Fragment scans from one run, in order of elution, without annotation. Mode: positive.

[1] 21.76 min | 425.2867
strong (>30%): 351.3786 365.2974 407.3903
medium (5-30%): 293.3076 294.9825 296.1739 303.2316 327.3484 333.3268 335.3952 340.3098 341.2751 347.0345 353.2825 367.3189 369.3278 379.3647 389.4045 408.4012
weak (<5%): 138.9924 181.1132 206.9134 217.1223 225.1304 239.2172 267.1897 279.2282 283.2251 287.2223 324.2180 336.2169 337.3503 343.1340 349.3928 352.4140 383.1978

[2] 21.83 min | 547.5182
strong (>30%): 268.2169 280.2383
medium (5-30%): 245.1903 263.2025
weak (<5%): 529.4832 530.4623

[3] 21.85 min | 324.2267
strong (>30%): 282.3506 306.2968 307.3365
medium (5-30%): 97.1296 123.1136 124.1573 125.0942 135.0726 138.1097 151.0968 163.1593 166.1235 170.1823 184.1599 193.1676 198.2469 216.0848 238.2556 240.2010 247.2436 265.3089 266.1967 268.2788 279.3334 283.3460 288.3110 289.3485 296.3673
weak (<5%): 109.0748 167.1350 179.0834 191.1818 194.1659 209.1776 250.2557 267.2795

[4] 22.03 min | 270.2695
strong (>30%): 235.2139 253.2434
medium (5-30%): 233.1922 234.2147 252.2143
weak (<5%): 200.1414

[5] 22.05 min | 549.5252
strong (>30%): 269.2381 280.2346 281.2468 282.2305
medium (5-30%): 263.2017 264.2198 265.3159 268.2644 270.2236 531.4940
weak (<5%): 245.2299 246.2609 247.3039 444.4180 464.2725 486.3643 489.4102 532.5517

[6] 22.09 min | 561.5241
strong (>30%): 280.2821 281.3482 282.2624
medium (5-30%): 246.2583 263.2302 264.2078 265.3278 543.5450 544.6295 561.5182
weak (<5%): 245.2579 247.2848 501.4683 504.4818 525.4684 526.7069

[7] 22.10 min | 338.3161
strong (>30%): 95.0856 97.1005 109.1015 117.1435 124.1439 128.1028 128.9532 135.1165 149.0606 149.1322 172.0052 186.0212 187.1760 206.0515 222.8820 237.0619 242.0834 296.3315 317.1442

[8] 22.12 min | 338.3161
strong (>30%): 296.3339 320.3208 321.3137
medium (5-30%): 168.9838 185.9485 211.1317 212.1726 226.1477 240.2040 241.1361 242.0590 254.1515 256.1041 263.3257 264.1914 268.1211 270.1309 278.2576 282.2691 292.2232 302.2086 338.3195
weak (<5%): 85.0453 133.0782 146.0558 199.9362 214.1227 221.1671 222.1850 247.2236 251.1719 265.2834 269.0986 277.2766 281.2673 322.3421

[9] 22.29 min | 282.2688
strong (>30%): 247.2206 265.2271
medium (5-30%): 246.2272 264.2624
weak (<5%): 245.2357

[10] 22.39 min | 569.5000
strong (>30%): 302.3721 406.7682 465.3442 466.4333 483.5659 484.3856 509.3804 527.2368 551.5677 552.5574 560.9005
medium (5-30%): 184.1812 290.1783 338.1185 395.4091 426.3820 427.3341 428.2010 431.2059 435.0426 437.4184 447.2621 448.4218 451.4499 469.2122 481.2099 485.2880 491.3201 506.5032 510.4964 511.4568 526.3765 534.5565 537.8306 553.6355 561.5410

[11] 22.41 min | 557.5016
strong (>30%): 539.5255 540.6130
medium (5-30%): 173.1779 183.1191 221.1913 290.2628 302.2292 304.3775 311.3221 326.3719 380.3394 395.4609 413.3682 425.3881 428.3826 472.1764 497.9984 501.4497 505.7442 509.6843 512.4307 513.4763 515.4946 522.5400 523.5262 527.6714 541.5349 549.2187
weak (<5%): 195.9542 199.1725 222.2692 299.2547 467.4855 468.4282 469.4617 480.5127

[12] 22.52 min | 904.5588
strong (>30%): 581.2418
medium (5-30%): 393.0857 525.1787 637.3043
weak (<5%): 337.0224 469.1068

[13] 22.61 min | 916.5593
strong (>30%): 393.0862 525.1799 581.2424
medium (5-30%): 337.0236 469.1175 637.3058
weak (<5%): 147.1168 239.0466 295.1093

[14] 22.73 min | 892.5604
strong (>30%): 581.2419 637.3047
medium (5-30%): 256.2631 393.0858 525.1795
weak (<5%): 337.0236

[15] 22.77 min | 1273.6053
strong (>30%): 581.2981 637.3807
medium (5-30%): 525.2274
weak (<5%): 469.1342

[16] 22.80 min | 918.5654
strong (>30%): 581.2418 582.2448 583.2477 639.3104
medium (5-30%): 393.0840 525.1813 526.1829 527.1864 637.3035 638.3078
weak (<5%): 337.0210 394.0896

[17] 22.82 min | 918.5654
strong (>30%): 637.4135 638.3891 639.3611
medium (5-30%): 582.3270
weak (<5%): 280.1992 281.2158 581.4148 583.3163

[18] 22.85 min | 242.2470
strong (>30%): 102.1105 200.0656 207.1079 224.1919 225.1021
medium (5-30%): 88.0242 100.0672 144.0334 146.9180 166.0566 168.1253 172.1452 179.2219 182.9249 186.1552 198.1501 206.1700 208.2258 214.1914
weak (<5%): 97.0951 182.0930

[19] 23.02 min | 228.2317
strong (>30%): 88.0510 211.2619
medium (5-30%): 86.0308 87.0994 97.1099 124.0465 125.1137 143.1134 175.1104 182.1886 193.1921 212.1642
weak (<5%): 158.1165 167.1590

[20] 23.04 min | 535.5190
strong (>30%): 268.2153 280.1990
medium (5-30%): 256.2771 263.2539 280.9871 503.1303 517.5117 519.2036
weak (<5%): 245.1311 268.8961 475.3732 518.5674

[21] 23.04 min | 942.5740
strong (>30%): 581.2421
medium (5-30%): 393.0857 525.1796 637.3050
weak (<5%): 337.0225

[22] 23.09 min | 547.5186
strong (>30%): 280.2915
medium (5-30%): 263.2673 268.2209 292.2824 529.6586 530.5258
weak (<5%): 245.3024 275.2357 281.2269 309.3689 447.4073 461.4794

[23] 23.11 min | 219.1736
strong (>30%): 95.1176 107.1404 121.0655 123.1198 135.0247 137.1227 149.1895 201.2384
medium (5-30%): 85.0529 93.1141 97.1263 130.9816 146.1214 191.1781
weak (<5%): 119.1554 151.0875 161.1486 161.9381 174.2166 175.1797 183.1609 203.0928

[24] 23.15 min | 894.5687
strong (>30%): 638.3849 639.3289
medium (5-30%): 637.3951
weak (<5%): 582.3451 583.3262 639.9595

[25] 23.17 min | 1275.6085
strong (>30%): 581.2797 582.2891 637.3872 638.4293 639.3953
medium (5-30%): 525.2041 526.2010 527.2308 583.4207
weak (<5%): 337.1591 469.1751 470.1796

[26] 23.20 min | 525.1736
strong (>30%): 239.0474 469.1186 525.1813
medium (5-30%): 141.0703 227.0476 283.1100 337.0245 413.0559 470.1219
weak (<5%): 159.0809 169.0766 175.0159 221.0370 240.0507 295.1100 313.1206 393.0874 414.0592

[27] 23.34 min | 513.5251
strong (>30%): 256.2631 257.2666 258.2696
weak (<5%): 96.0652 170.7875 176.8653 229.2115 235.9673 267.1358 292.7352 301.0753 321.6529 413.0300 421.0331 466.8743

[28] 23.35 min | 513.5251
strong (>30%): 256.2563 257.2599 258.2322

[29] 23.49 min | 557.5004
strong (>30%): 302.3473 540.4832 549.1334
medium (5-30%): 217.2719 270.2769 278.3172 290.2957 301.2881 311.2047 313.2186 372.3291 417.4017 429.2312 430.3924 483.3875 485.4489 497.5050 499.5041 501.2433 511.4139 513.5361 521.3673 522.5203 523.4758 539.4730 548.1697
weak (<5%): 137.0196 235.0862 320.2453 344.2670 349.2635 351.3167 418.4387 455.4593 466.1569 527.6143

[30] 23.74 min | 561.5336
strong (>30%): 306.2905
medium (5-30%): 271.2912 289.2331 294.3145 433.8198 501.4471 503.4218 543.4912 544.5680
weak (<5%): 205.1118 264.1042 268.2465 278.1895 318.2694 320.3743 390.3371 420.2152 441.3478 443.3264 461.5635 473.5024 487.3453 499.2820 515.4516 518.4456 525.4669 545.4852 553.6205

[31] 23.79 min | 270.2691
strong (>30%): 253.2516
medium (5-30%): 207.1678 235.2116
weak (<5%): 81.0590 135.1180 165.2116 214.2267 217.2130 225.0943 234.2027

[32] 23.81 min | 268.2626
strong (>30%): 233.1870 251.1701
weak (<5%): 69.0996 97.0737 111.0698 114.1185 123.1335 135.1132 137.0906 142.0726 149.1184 156.1787 163.1570 170.1170 177.0529 198.0695

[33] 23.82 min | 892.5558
strong (>30%): 581.2418
medium (5-30%): 256.2630 393.0850 525.1793 637.3045
weak (<5%): 337.0237

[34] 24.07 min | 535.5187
strong (>30%): 268.2411
medium (5-30%): 254.2964 268.8717 282.3116 503.2217 517.4455 518.7074 519.3349 526.8896 527.5585
weak (<5%): 281.1775 475.4774 477.4541 535.5191

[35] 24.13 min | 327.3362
strong (>30%): 250.9887 267.1648 309.3055
medium (5-30%): 174.9980 209.0717 233.1780 249.1612 253.2939 255.2850 268.2036 272.2966 282.3363 285.2846 291.2830 295.3080 297.2825
weak (<5%): 69.0310 105.0468 131.0222 135.0782 184.1077 191.2252 192.1420 194.1364 221.1900 223.1548 225.2670 235.2493 243.3031 265.2925 266.2058 271.3073 274.2575 281.2739 292.0791 318.8410

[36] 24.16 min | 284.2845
strong (>30%): 249.2535 266.2861 267.2819
medium (5-30%): 247.2658 248.2572
weak (<5%): 143.1091 150.1095 151.1123

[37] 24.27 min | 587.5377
strong (>30%): 282.2342 306.2702 527.3229 569.6402
medium (5-30%): 202.0289 269.0432 271.2755 289.2479 339.3037 437.4343 445.7816 455.3989 475.5666 483.3522 487.4127 499.5377 509.5138 513.3019 528.4420 529.4846 545.2717 556.3857 557.5306 561.4325 570.4479 572.1236
weak (<5%): 179.0756 290.1694 291.3409 397.3674 447.5496 457.4330 524.8267 551.5720 552.3979 571.1117

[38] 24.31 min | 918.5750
strong (>30%): 581.2419
medium (5-30%): 393.0860 525.1793 637.3047
weak (<5%): 282.2786 337.0235

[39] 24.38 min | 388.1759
strong (>30%): 370.4160 371.2606
medium (5-30%): 304.2996 332.3314 352.0653 379.8571
weak (<5%): 195.0541 205.2624 237.2379 238.9742 255.2255 269.1587 275.3239 290.2247 292.3152 296.2819 298.2957 299.3377 314.2162 316.3499 326.3410 344.4148 345.3285 360.3335 369.3785

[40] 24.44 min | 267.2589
strong (>30%): 248.2007 249.2119
medium (5-30%): 81.0541 95.0286 96.0786 97.0039 98.0420 109.0664 111.0587 123.0769 124.0572 136.1414 137.1433 150.1932 151.0741 152.1446 164.0743 178.1277
weak (<5%): 82.0887 83.0849 86.1153 110.1042 112.0717 121.1366 122.0275 125.1080 135.0553 138.1211 139.1147 139.9390 141.0485 149.1212 153.1219 165.1282 166.1171 192.1933

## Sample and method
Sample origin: Homo sapiens
Mass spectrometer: LTQ Orbitrap Velos
Method: lipidomics, positive mode
Material: Calu-3 2B4 cells
Treatment: MERS-CoV delta4b mutant infection
Time: 12 hours
Study: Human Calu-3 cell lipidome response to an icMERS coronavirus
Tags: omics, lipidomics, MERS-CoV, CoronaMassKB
